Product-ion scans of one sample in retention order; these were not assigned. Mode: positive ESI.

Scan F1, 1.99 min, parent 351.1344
Dominant (25-100%): 263.0830, 307.1072, 281.0920, 330.8963, 264.0790, 303.1360, 349.1474, 280.8916, 331.2221, 330.9349

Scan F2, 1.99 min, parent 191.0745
Dominant (25-100%): 191.0743, 160.0556, 144.1048, 138.0446, 172.0977, 170.9644, 165.0174
Intermediate (5-25%): 102.9720, 156.9587, 149.9342

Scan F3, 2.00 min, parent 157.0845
Dominant (25-100%): 157.0835, 124.9801, 95.0851, 97.9601
Minor (0-5%): 106.9679

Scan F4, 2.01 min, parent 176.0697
Dominant (25-100%): 176.0694
Intermediate (5-25%): 154.0572, 145.0502
Minor (0-5%): 132.0444, 141.0492, 115.0392, 100.9909, 140.9661, 82.9647, 165.0144

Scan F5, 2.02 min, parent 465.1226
Dominant (25-100%): 351.1308, 373.1157
Intermediate (5-25%): 176.0679, 245.0690, 465.1262, 201.0450, 263.0784, 352.1331, 353.2605, 163.0287

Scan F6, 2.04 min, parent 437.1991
Dominant (25-100%): 437.1996
Intermediate (5-25%): 351.1365
Minor (0-5%): 268.0973, 233.1593, 136.0771, 157.1005, 226.9173, 405.1715, 351.1884, 258.9704

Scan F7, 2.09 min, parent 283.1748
Dominant (25-100%): 177.1121, 133.0848, 89.0628
Intermediate (5-25%): 239.1599, 160.0215, 267.1140, 264.0734, 229.9141, 182.9938, 131.0700

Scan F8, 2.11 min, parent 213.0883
Dominant (25-100%): 213.0887, 160.0547
Intermediate (5-25%): 191.0747, 147.0563, 182.0689, 169.0628, 132.0439, 192.0855, 133.9820, 195.1269

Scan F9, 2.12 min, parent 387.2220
Dominant (25-100%): 387.2214
Intermediate (5-25%): 351.1307, 101.0592, 325.1877, 207.1206, 145.0912, 311.1795, 174.1073, 263.1514, 368.8777

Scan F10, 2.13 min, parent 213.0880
Dominant (25-100%): 213.0872, 191.0772
Intermediate (5-25%): 167.0660, 160.0572, 106.9654, 182.0650, 154.0550, 132.0396, 138.0395, 163.0306

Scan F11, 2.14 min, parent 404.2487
Dominant (25-100%): 387.2243, 388.2315, 335.1711
Intermediate (5-25%): 208.1193, 163.0940, 387.2824, 299.1421, 394.8426, 152.0393, 307.0378

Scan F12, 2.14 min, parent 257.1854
Dominant (25-100%): 257.1860
Intermediate (5-25%): 158.1131, 153.0918, 235.9498, 195.0801, 227.0891, 178.0094, 241.1537

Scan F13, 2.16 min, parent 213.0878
Dominant (25-100%): 213.0875, 160.0570
Intermediate (5-25%): 182.0655, 138.0466, 145.0240, 124.9733, 177.0942, 143.8811
Minor (0-5%): 194.0748, 176.0667

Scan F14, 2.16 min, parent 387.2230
Dominant (25-100%): 387.2228
Intermediate (5-25%): 196.9409, 101.0629, 225.1314, 145.0983, 369.1737, 274.1832, 379.3414, 160.0531, 371.2292

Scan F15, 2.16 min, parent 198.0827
Dominant (25-100%): 198.0838
Intermediate (5-25%): 176.0703, 154.0586
Minor (0-5%): 132.0493, 141.0533, 174.9925, 175.0366, 154.1300, 163.0218, 194.9862

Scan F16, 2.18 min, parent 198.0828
Dominant (25-100%): 198.0837, 176.0689
Intermediate (5-25%): 154.0588
Minor (0-5%): 145.0532, 139.0552, 132.0443, 174.9793, 149.0112, 158.0595, 153.8977

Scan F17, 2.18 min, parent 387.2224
Dominant (25-100%): 387.2212, 101.0594
Intermediate (5-25%): 192.0081, 352.8710, 133.0817, 189.1132, 365.1988, 343.2103, 145.0869, 219.1194

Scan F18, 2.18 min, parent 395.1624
Dominant (25-100%): 395.1658
Intermediate (5-25%): 393.1719, 237.0652, 175.0282, 373.9300
Minor (0-5%): 316.0573, 351.1596, 373.2307, 352.1795, 122.0096

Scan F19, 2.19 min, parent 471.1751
Dominant (25-100%): 425.1713
Intermediate (5-25%): 386.2070, 354.8870, 168.0602, 426.3574, 439.0154, 469.1308, 421.3397, 381.1407, 428.2232

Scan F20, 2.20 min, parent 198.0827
Dominant (25-100%): 198.0825
Intermediate (5-25%): 176.0701, 154.0562
Minor (0-5%): 193.0389, 174.9837, 177.0767, 132.0435, 145.0531, 141.0470, 175.0231

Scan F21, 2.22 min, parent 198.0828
Dominant (25-100%): 198.0835
Intermediate (5-25%): 176.0701, 154.0568
Minor (0-5%): 132.0434, 145.0523, 167.0654, 181.0356, 119.0372, 192.9844, 171.0300

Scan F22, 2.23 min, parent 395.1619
Dominant (25-100%): 395.1619
Intermediate (5-25%): 237.0678, 351.1321, 263.0759, 324.9102, 380.1804, 393.1545, 307.1059
Minor (0-5%): 335.3611, 289.1270

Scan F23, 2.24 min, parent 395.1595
Dominant (25-100%): 395.1614
Intermediate (5-25%): 351.1370, 307.1057, 393.1723, 195.0631, 319.2000, 271.0760, 167.1042
Minor (0-5%): 335.9051, 263.0773

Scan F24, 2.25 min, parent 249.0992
Dominant (25-100%): 249.1004
Intermediate (5-25%): 189.0460, 227.0833, 233.0830, 197.0744, 174.0556, 181.0813, 202.0656, 153.0510, 205.0399

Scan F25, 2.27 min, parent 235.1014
Dominant (25-100%): 235.1015
Intermediate (5-25%): 160.0551, 204.0832, 182.0728, 213.0868, 154.0551, 167.0639
Minor (0-5%): 169.0634, 191.0784, 175.0374

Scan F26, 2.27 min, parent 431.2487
Dominant (25-100%): 431.2507
Intermediate (5-25%): 395.1602, 163.0968, 133.0863, 99.0415, 101.0578, 207.1199, 225.1327, 89.0575, 145.0846

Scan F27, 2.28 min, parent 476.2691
Dominant (25-100%): 427.2223, 259.1172, 303.1471, 133.0851, 185.0817, 215.0866, 151.0933, 171.0625, 227.0896, 249.1024

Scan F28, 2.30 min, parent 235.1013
Dominant (25-100%): 235.1014, 182.0691
Intermediate (5-25%): 160.0563, 204.0848, 167.0665, 145.0509, 189.0783
Minor (0-5%): 154.0580, 146.0442, 176.0722

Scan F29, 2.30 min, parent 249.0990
Dominant (25-100%): 249.0996
Intermediate (5-25%): 227.0870, 175.0622, 211.0904, 147.0464, 155.0058, 109.0307, 167.0474, 233.0887, 155.0457

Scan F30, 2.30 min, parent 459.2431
Dominant (25-100%): 151.0970, 303.1428, 259.1167, 427.2122, 215.0898, 304.1474, 457.2547, 261.1360, 391.2002, 321.1551

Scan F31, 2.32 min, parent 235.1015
Dominant (25-100%): 235.1001, 182.0701
Intermediate (5-25%): 160.0566, 204.0839
Minor (0-5%): 175.0299, 154.0524, 217.1112, 177.0839, 215.9361, 167.0615

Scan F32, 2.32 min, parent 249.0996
Dominant (25-100%): 249.1000
Intermediate (5-25%): 233.0820, 155.0090, 202.0681, 207.0549, 111.0388, 230.9914, 193.0620, 221.9225, 225.0551

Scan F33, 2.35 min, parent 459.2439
Dominant (25-100%): 259.1180, 153.0592, 260.1130, 215.0889, 427.2164, 141.0530, 303.1404, 241.1055
Intermediate (5-25%): 151.0966, 391.1930

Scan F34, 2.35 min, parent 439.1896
Dominant (25-100%): 439.1925
Intermediate (5-25%): 437.2052
Minor (0-5%): 237.0756, 173.1611, 188.1366, 307.1108, 137.0569, 437.2911, 247.1362, 233.1667

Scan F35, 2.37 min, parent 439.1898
Dominant (25-100%): 439.1946
Intermediate (5-25%): 437.1919, 364.3603, 387.1224, 219.0552, 389.4641, 323.0475, 257.9489, 265.1249, 351.1244

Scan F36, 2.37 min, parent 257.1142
Dominant (25-100%): 257.1161
Minor (0-5%): 213.0894, 235.1029, 219.0553, 160.0628, 241.0765, 237.0960, 226.0936, 219.0119, 205.1094

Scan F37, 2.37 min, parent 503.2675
Dominant (25-100%): 259.1191, 303.1455, 153.0555, 215.0918, 471.2405, 177.1127, 133.0857
Intermediate (5-25%): 185.0809, 239.1467, 186.0796

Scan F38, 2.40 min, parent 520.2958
Dominant (25-100%): 471.2423, 303.1440, 259.1172, 347.1707, 153.0541, 271.1138
Intermediate (5-25%): 215.0897, 304.1449, 133.0872, 472.2438

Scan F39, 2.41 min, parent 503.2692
Dominant (25-100%): 303.1437, 259.1180, 153.0544, 347.1687, 215.0916
Intermediate (5-25%): 195.1250, 471.2419, 348.1768, 133.0861, 304.1475

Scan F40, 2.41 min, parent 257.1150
Dominant (25-100%): 257.1148
Intermediate (5-25%): 204.0805, 182.0678, 160.0572, 167.0664, 211.0894, 189.0798
Minor (0-5%): 235.1030, 219.0577, 226.0939

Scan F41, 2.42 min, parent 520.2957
Dominant (25-100%): 303.1428, 471.2407, 347.1660, 259.1189, 472.2505, 195.1216
Intermediate (5-25%): 215.0910, 285.1321, 348.1732, 260.1159

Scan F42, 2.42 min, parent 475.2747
Dominant (25-100%): 475.2762, 133.0863
Intermediate (5-25%): 313.1854, 281.1610, 207.1243, 439.1815, 146.0887, 466.2169, 351.0535, 101.0613

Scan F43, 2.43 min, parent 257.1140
Dominant (25-100%): 257.1154
Intermediate (5-25%): 182.0706, 204.0810, 167.0627, 235.1105
Minor (0-5%): 237.0894, 145.0496, 213.0858, 160.0600, 189.0792

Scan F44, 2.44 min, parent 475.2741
Dominant (25-100%): 475.2743
Intermediate (5-25%): 133.0867, 163.0952, 101.0611, 145.0925, 189.1188, 439.2029, 89.0583, 269.1688, 295.1752

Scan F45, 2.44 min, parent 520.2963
Dominant (25-100%): 471.2457, 303.1423, 259.1143, 195.1269, 347.1658, 215.0898, 473.2694, 133.0842, 498.4962
Intermediate (5-25%): 197.0796

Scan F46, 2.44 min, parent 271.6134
Dominant (25-100%): 255.1016, 207.0565, 145.0198, 189.0438, 153.0531, 251.0803, 180.0520, 225.0583, 181.0353, 211.0730

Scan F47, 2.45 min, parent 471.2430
Dominant (25-100%): 468.2460, 469.2564
Intermediate (5-25%): 259.1226, 231.0941, 195.1244, 371.1284, 215.0948, 303.1445, 257.1064, 413.3022

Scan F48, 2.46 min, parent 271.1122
Dominant (25-100%): 271.1135
Intermediate (5-25%): 207.0549, 252.9611, 255.0986, 234.9517, 202.0681, 157.0495
Minor (0-5%): 126.0451, 240.8985, 147.0522

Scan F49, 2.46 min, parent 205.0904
Dominant (25-100%): 205.0915, 183.0787
Intermediate (5-25%): 161.0638, 189.0490, 148.0607, 184.0811, 109.1023, 170.0573
Minor (0-5%): 190.0450

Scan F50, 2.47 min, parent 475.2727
Dominant (25-100%): 189.1120, 207.1208, 299.0905, 251.1509, 387.2190, 133.0850, 329.9712, 249.1049, 239.1459, 372.9622

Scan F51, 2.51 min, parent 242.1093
Dominant (25-100%): 242.1105, 220.0967
Intermediate (5-25%): 174.0746, 198.0808, 167.0704, 207.0605, 189.0807, 222.0927, 207.1370, 211.0901

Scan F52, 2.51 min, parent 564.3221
Dominant (25-100%): 515.2700, 347.1704, 303.1441, 391.1955, 259.1182, 516.2746
Intermediate (5-25%): 153.0544, 564.3189, 215.0957, 285.1352

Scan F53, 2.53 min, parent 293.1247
Dominant (25-100%): 293.1259
Intermediate (5-25%): 277.1101, 271.1136, 251.0760
Minor (0-5%): 207.0545, 196.0645, 189.0416, 133.0929, 218.0815, 233.0688

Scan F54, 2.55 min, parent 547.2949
Dominant (25-100%): 347.1699, 259.1177, 303.1436, 391.1979, 241.1068, 515.2738, 239.1509, 215.0897, 153.0549
Intermediate (5-25%): 197.0797

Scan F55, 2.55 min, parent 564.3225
Dominant (25-100%): 347.1702, 515.2679, 391.1956, 259.1178, 153.0537, 303.1477, 564.3263, 241.1068
Intermediate (5-25%): 516.2759, 195.1215

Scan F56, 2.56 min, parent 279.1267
Dominant (25-100%): 279.1288, 182.0702
Intermediate (5-25%): 204.0835, 166.0881, 189.0781, 190.0791, 250.0841, 206.0773, 205.1016, 160.0571

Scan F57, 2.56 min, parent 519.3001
Dominant (25-100%): 519.3015, 507.5008, 498.4879
Intermediate (5-25%): 133.0864, 207.1229, 516.5042, 101.0595, 476.2717, 167.0669, 225.1349

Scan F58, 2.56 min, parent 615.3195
Dominant (25-100%): 613.3044, 615.3173

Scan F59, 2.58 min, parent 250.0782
Dominant (25-100%): 250.0800, 193.0634
Intermediate (5-25%): 107.0479, 98.9753, 231.0171, 201.0086, 232.9717, 115.0400, 163.0508, 130.9880

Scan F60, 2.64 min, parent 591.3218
Dominant (25-100%): 391.1968, 347.1698, 303.1427, 435.2241, 259.1162, 153.0538
Intermediate (5-25%): 241.1075, 285.1333, 559.2908, 392.2003

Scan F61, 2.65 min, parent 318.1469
Dominant (25-100%): 318.1486, 316.1385
Intermediate (5-25%): 303.1468, 185.1299, 172.0539, 195.1236, 219.0876, 133.0909, 174.0879, 178.0771

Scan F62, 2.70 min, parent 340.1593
Dominant (25-100%): 340.1606
Intermediate (5-25%): 338.1543, 338.6549, 337.6598
Minor (0-5%): 101.0584, 249.1136, 329.1073, 158.0548, 338.1057, 153.0555

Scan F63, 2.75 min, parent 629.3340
Dominant (25-100%): 629.3383, 627.3188
Intermediate (5-25%): 337.1516, 337.6526, 567.2961, 338.1536
Minor (0-5%): 249.1139, 339.1499, 457.0597, 352.4335

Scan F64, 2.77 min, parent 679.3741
Dominant (25-100%): 391.1969, 347.1708, 435.2224, 303.1425, 241.1073, 259.1180, 153.0555, 647.3519
Intermediate (5-25%): 479.2445, 392.1982

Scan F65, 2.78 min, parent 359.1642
Dominant (25-100%): 359.1649
Intermediate (5-25%): 337.1523, 233.0707
Minor (0-5%): 343.1515, 189.0432, 305.1613, 207.0536, 217.1055, 89.0592, 277.0942

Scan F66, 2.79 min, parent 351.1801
Dominant (25-100%): 173.0809, 261.1310, 217.1050, 349.1844, 305.1597, 153.0556, 351.1814, 241.1052, 285.1373, 129.0551

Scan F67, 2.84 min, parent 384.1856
Dominant (25-100%): 384.1858
Intermediate (5-25%): 381.6823, 382.1822
Minor (0-5%): 382.6827, 217.1040, 129.0517, 173.0779, 133.0858, 261.1298, 241.1012

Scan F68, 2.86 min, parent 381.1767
Dominant (25-100%): 381.1779
Intermediate (5-25%): 173.0773, 251.0767, 305.1589
Minor (0-5%): 365.1621, 359.1627, 129.0534, 347.1721, 217.1057, 261.1336

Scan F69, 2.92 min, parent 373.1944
Dominant (25-100%): 217.1048, 261.1313, 173.0749, 349.1909, 153.0550, 373.1908, 305.1602, 177.1085
Intermediate (5-25%): 151.0973, 101.0583

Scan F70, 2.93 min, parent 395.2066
Dominant (25-100%): 217.1047, 173.0789, 261.1321, 305.1598, 153.0524, 109.0265, 133.0867
Intermediate (5-25%): 239.1493, 347.1753, 89.0592

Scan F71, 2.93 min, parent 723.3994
Dominant (25-100%): 479.2500, 435.2224, 391.1950, 241.1072, 523.2722, 285.1357, 347.1668, 480.2536, 524.2751, 197.0813

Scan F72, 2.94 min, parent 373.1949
Dominant (25-100%): 261.1307, 217.1029, 133.0856, 173.0773, 153.0571, 129.0509, 291.9988, 343.1152, 326.6551
Intermediate (5-25%): 151.0971

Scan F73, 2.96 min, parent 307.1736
Dominant (25-100%): 283.1747, 89.0603, 221.1384, 134.0919, 252.1156, 253.9751, 305.2794, 237.1642, 133.0859, 305.1587

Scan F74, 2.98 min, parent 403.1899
Dominant (25-100%): 403.1903
Intermediate (5-25%): 261.1298, 349.1807, 239.1497, 133.0898, 173.0786, 153.0583, 195.1215, 391.1994, 217.1042

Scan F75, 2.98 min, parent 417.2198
Dominant (25-100%): 261.1313, 217.1049, 349.1835, 305.1587, 173.0753, 133.0860, 153.0529, 393.2056, 109.0287
Intermediate (5-25%): 89.0593

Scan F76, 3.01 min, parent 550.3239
Dominant (25-100%): 133.0844, 497.2870, 498.2747, 195.1230, 258.8643, 457.2325, 478.3749, 235.0955, 392.1997, 177.1110

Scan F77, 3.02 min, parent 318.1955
Dominant (25-100%): 89.0596, 133.0858, 177.1111
Intermediate (5-25%): 239.1446, 283.1741, 134.0902, 265.1651, 221.1392, 102.0671, 155.0988

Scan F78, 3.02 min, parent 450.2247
Dominant (25-100%): 450.2255, 447.7177
Intermediate (5-25%): 261.1332, 217.1055, 448.2205, 349.1850, 447.2160, 173.0795
Minor (0-5%): 305.1587, 448.7191

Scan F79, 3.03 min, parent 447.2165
Dominant (25-100%): 447.2171
Intermediate (5-25%): 261.1307, 217.1044, 305.1584, 133.0874, 349.1865, 393.2070, 277.1011, 306.1601, 423.2237

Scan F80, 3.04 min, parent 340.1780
Dominant (25-100%): 340.1773, 89.0586
Intermediate (5-25%): 323.1870, 338.1750, 260.9119, 283.1755, 238.1725, 222.0705, 219.1062, 284.8860

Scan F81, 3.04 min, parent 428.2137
Dominant (25-100%): 428.2128
Intermediate (5-25%): 239.1472, 195.1225, 425.7027, 305.1553, 327.2026, 426.2053, 283.1749, 133.0877, 153.0545

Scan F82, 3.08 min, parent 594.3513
Dominant (25-100%): 594.3469, 541.2991, 147.0474, 488.2763, 452.8517, 401.1565, 89.0593, 585.9683, 197.0797, 283.1783

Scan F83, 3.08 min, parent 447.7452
Dominant (25-100%): 217.1021, 173.0777, 261.1326, 241.1059, 233.0667, 327.1994, 283.1745, 133.0843, 195.1264, 435.2266

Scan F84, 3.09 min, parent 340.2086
Dominant (25-100%): 133.0856, 89.0594, 177.1113
Intermediate (5-25%): 221.1377, 283.1730, 155.0991, 199.1257, 102.0676, 107.0704
Minor (0-5%): 327.2047

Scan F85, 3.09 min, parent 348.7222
Dominant (25-100%): 133.0849, 89.0600, 177.1114, 221.1381
Intermediate (5-25%): 340.2070, 283.1746, 188.1052, 155.0968, 210.1173, 239.1483

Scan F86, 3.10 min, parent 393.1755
Dominant (25-100%): 370.1749, 233.0675, 370.6725, 189.0404, 359.1826, 277.0944, 251.0803
Intermediate (5-25%): 207.0541, 321.1226, 360.1860

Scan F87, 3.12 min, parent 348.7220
Dominant (25-100%): 89.0601, 133.0869, 304.2018, 170.1528, 190.0088, 265.1751, 152.0704, 221.1372, 184.1351, 152.0972

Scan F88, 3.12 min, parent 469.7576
Dominant (25-100%): 217.1064, 261.1311, 435.2216, 285.1342, 349.1826, 89.0578, 305.1565, 391.1917, 195.1223, 277.0966

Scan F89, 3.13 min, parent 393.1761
Dominant (25-100%): 374.2224, 303.1418, 174.9794, 300.8740, 370.1736, 205.1077, 318.8672, 391.2861, 247.0038, 343.1061

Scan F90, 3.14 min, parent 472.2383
Dominant (25-100%): 472.2399, 469.2312, 469.7301
Intermediate (5-25%): 195.1203, 327.1988, 470.2410, 133.0863, 391.2006, 371.2305, 239.1466

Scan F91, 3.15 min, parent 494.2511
Dominant (25-100%): 494.2538, 261.1308
Intermediate (5-25%): 457.2055, 491.2417, 491.7351, 239.1554, 233.0746, 492.2422, 484.7504, 393.2065

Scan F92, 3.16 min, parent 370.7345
Dominant (25-100%): 133.0860, 89.0605, 177.1130
Intermediate (5-25%): 221.1410, 362.2245, 199.1241, 188.1002, 283.1742, 243.1512, 362.7209

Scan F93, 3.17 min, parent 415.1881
Dominant (25-100%): 392.1876, 392.6845, 207.0559
Intermediate (5-25%): 381.6975, 251.0780, 277.0932, 381.1929, 233.0690, 133.0848, 189.0425

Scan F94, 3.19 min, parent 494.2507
Dominant (25-100%): 494.2532, 491.7523
Intermediate (5-25%): 133.0876, 491.2419, 173.0809, 350.1920, 467.2487, 217.1060, 248.1113, 135.0859

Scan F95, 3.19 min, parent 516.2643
Dominant (25-100%): 516.2639
Intermediate (5-25%): 513.2583, 305.1590, 133.0841, 514.2806, 393.2002, 513.3646, 217.1053, 391.1945, 513.7553

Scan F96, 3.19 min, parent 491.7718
Dominant (25-100%): 305.1571, 261.1284, 349.1820, 283.1762, 435.2261, 241.9387, 329.1501, 233.0765, 393.2030, 173.0805

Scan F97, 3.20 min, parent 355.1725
Dominant (25-100%): 355.1758, 290.9001, 308.9046
Intermediate (5-25%): 247.0423, 297.1679, 145.0174, 175.0544, 311.1395, 114.0603, 165.0891

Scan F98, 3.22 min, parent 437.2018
Dominant (25-100%): 414.2002, 403.2111
Intermediate (5-25%): 414.6996, 251.0786, 403.7087, 233.0673, 277.0956, 189.0435, 348.1618, 415.2029

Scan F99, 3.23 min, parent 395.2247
Dominant (25-100%): 133.0862, 89.0597, 177.1124, 188.1022
Intermediate (5-25%): 166.0887, 395.2271, 283.1777, 221.1384, 210.1155, 144.0778

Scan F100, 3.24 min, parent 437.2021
Dominant (25-100%): 414.1981, 414.7029, 233.0736, 251.0844
Intermediate (5-25%): 403.2095, 437.1961, 303.1060, 403.7085, 326.1367, 370.1742

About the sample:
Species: Homo sapiens
MS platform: maXis
Preparation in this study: Skin swabbed with moist swab (50% ethanol), extracted in ethanol-water 1:1, internal standards sulfadimethoxine and sulfachloropyridazine; reverse phase C18, ESI positive, maXis QTOF.
Method: C18 reverse phase, ESI positive, maXis
Extract: ethanol-water 1:1
Clinical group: healthy
Material: facial skin swab
Data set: Shiseido skin samples
Tags: skin, beauty products
MassIVE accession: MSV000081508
